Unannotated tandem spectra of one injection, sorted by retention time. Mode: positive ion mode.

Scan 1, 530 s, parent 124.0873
#Peak m/z	norm. int.
90.0467	17
124.0877	100

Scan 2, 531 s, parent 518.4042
#Peak m/z	norm. int.
90.9772	29
95.0860	33
99.0836	37
101.0962	42
117.0878	39
140.0780	34
157.0876	57
168.0398	31
173.0763	30
184.8895	34
190.8968	29
199.0966	39
201.1164	65
202.1093	42
216.9202	36
217.1025	70
217.1340	29
221.1480	31
239.2360	33
261.1948	41
283.2646	100
290.8189	29
291.8300	43
307.8526	32
311.9155	29
353.8746	31
369.7859	31
434.7431	29
444.7940	41
451.3480	33
473.3453	37
483.7912	29
486.3676	33
515.4200	31
516.4135	33
518.4081	39

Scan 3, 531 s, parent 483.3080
#Peak m/z	norm. int.
85.1024	25
90.9753	6
119.0882	18
124.0902	26
166.9515	20
183.2217	29
190.9984	28
208.9203	19
219.1717	17
228.9974	22
235.1724	27
239.2260	15
242.8494	19
310.2325	16
315.1398	15
321.2461	22
325.2742	27
351.2058	22
389.2174	19
436.2531	34
436.3736	20
441.3251	12
455.4221	32
464.4562	17
480.5522	16
481.3806	15
481.4591	11
483.3066	100

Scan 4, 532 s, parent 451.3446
#Peak m/z	norm. int.
80.9493	21
90.9791	26
133.0832	15
133.1016	22
156.1363	28
165.1123	14
170.9903	21
175.0328	26
177.1034	17
182.8989	28
184.8896	21
199.0068	15
203.1052	21
218.9186	19
233.1888	18
257.7938	9
260.1547	24
264.8604	17
269.8629	17
288.9910	15
290.1479	30
302.8329	14
317.9019	17
388.2844	25
404.7591	6
405.3513	16
405.6875	3
430.7687	14
433.3430	16
435.3939	8
437.3789	5
437.4413	22
449.3418	17
449.3797	16
451.3426	100

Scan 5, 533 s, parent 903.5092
#Peak m/z	norm. int.
175.1091	45
184.8938	40
209.1472	42
225.1122	47
239.1060	35
240.9046	35
265.1808	31
281.0005	55
299.1942	42
319.2289	32
319.9361	41
352.8057	41
389.2565	44
408.3907	30
418.7034	33
433.3099	34
435.3068	33
469.3314	54
478.7408	35
484.2983	36
496.6785	31
574.1168	40
593.5217	33
627.3397	38
631.4592	32
669.5532	35
712.5359	31
722.4951	38
735.5797	35
755.9865	37
837.4689	52
850.6021	45
900.0610	30
900.6482	32
901.6381	63
903.5057	100

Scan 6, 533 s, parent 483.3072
#Peak m/z	norm. int.
100.1211	11
115.0808	17
135.1182	16
155.1070	9
183.2135	12
187.8873	10
200.0344	15
228.1706	12
239.1520	2
251.2289	12
267.8256	10
284.8155	8
308.9380	8
309.7667	3
333.1732	10
337.1109	11
345.8834	11
348.9106	10
416.2742	17
425.3517	8
436.3649	13
437.7488	11
442.3025	10
456.1984	10
458.4346	3
464.6871	10
469.2062	9
476.5552	8
477.5582	11
478.6754	4
483.3087	100

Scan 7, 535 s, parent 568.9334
#Peak m/z	norm. int.
81.0297	21
107.9670	27
115.1119	85
117.0912	21
135.0835	24
152.8253	31
161.0907	29
173.1542	100
174.1539	25
182.9552	20
185.1306	19
203.0371	26
214.1590	39
216.1506	25
218.9184	25
233.1723	40
254.1360	21
261.0756	19
263.2321	27
269.7223	25
280.2577	31
283.2307	24
301.7267	22
309.2175	22
311.2554	23
319.1611	24
385.4610	20
387.9982	30
394.2651	19
480.4034	22
534.4589	24
539.5015	28
539.7664	21
547.6727	22
549.4660	21
552.4694	21

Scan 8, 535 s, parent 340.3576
#Peak m/z	norm. int.
80.9474	22
90.9767	18
144.0823	12
162.9252	21
191.9059	11
203.1476	4
209.8232	16
240.2414	15
340.3575	100

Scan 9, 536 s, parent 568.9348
#Peak m/z	norm. int.
80.9510	39
101.0974	63
115.1119	68
117.0900	54
137.1336	38
149.1296	52
173.1549	100
174.1579	40
175.1368	56
185.1343	48
191.1307	46
221.2009	46
233.1738	43
249.2019	51
251.1815	41
262.2106	38
262.2815	38
263.2374	44
272.1994	52
276.1593	48
277.8666	45
280.2649	61
281.2436	66
291.2133	58
298.7400	39
307.2386	39
308.2569	54
313.2365	48
314.2691	70
315.1640	40
327.7559	39
347.3229	41
480.3947	40
550.2950	40
552.4917	82
553.4800	39

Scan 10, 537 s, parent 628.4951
#Peak m/z	norm. int.
89.0627	36
152.0791	37
175.0931	43
176.1020	36
183.2188	41
184.8947	53
187.1902	38
195.1359	32
218.9213	31
226.9470	33
244.1468	45
261.1269	36
271.2229	34
279.1538	46
291.1440	37
306.8972	36
307.8452	36
308.2569	55
338.2395	56
356.8270	43
373.2032	39
389.8525	33
447.3882	32
455.8331	34
470.3909	36
477.1758	36
487.3475	36
510.4802	39
538.6752	41
560.7153	36
562.4631	33
583.6390	37
625.4484	38
626.3436	33
626.4954	100
628.4893	47

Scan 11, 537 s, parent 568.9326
#Peak m/z	norm. int.
81.0315	65
101.0961	38
115.0723	30
115.1112	97
117.0296	29
117.0911	52
131.0681	28
173.1543	100
175.1335	61
177.1086	28
185.1332	35
214.1528	38
231.1995	40
233.1808	40
243.1745	29
261.0724	28
264.2458	29
269.7158	27
270.2188	31
272.1983	34
273.1678	28
297.2437	29
312.2206	33
314.2648	59
330.2440	38
365.2899	44
369.2543	42
378.6611	29
407.3385	48
427.3094	29
430.9087	27
488.3227	28
535.4780	31
549.4733	31
552.4977	34
565.4267	31

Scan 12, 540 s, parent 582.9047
#Peak m/z	norm. int.
79.8991	30
89.0590	24
107.9649	31
115.1135	38
115.9739	25
173.1559	28
177.1192	33
184.8910	25
185.1362	33
214.1554	35
243.1749	35
253.0691	26
281.2402	33
297.2543	26
301.2123	30
330.2187	34
337.2531	26
359.7734	34
385.2502	28
411.2961	28
427.2971	26
429.3131	26
444.3533	27
485.3289	32
505.3370	42
567.4386	26
579.9131	49
580.4206	24
580.9260	46
581.4008	33
582.9036	100

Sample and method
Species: Homo sapiens
Mass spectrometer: maXis
Study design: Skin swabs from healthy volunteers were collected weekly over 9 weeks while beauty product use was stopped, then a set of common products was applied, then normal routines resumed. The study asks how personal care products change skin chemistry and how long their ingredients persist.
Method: C18 positive ESI, maXis Q-TOF
Material: skin swab, Face
Time: week 6.5
Clinical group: healthy
Treatment: common beauty products applied
Title: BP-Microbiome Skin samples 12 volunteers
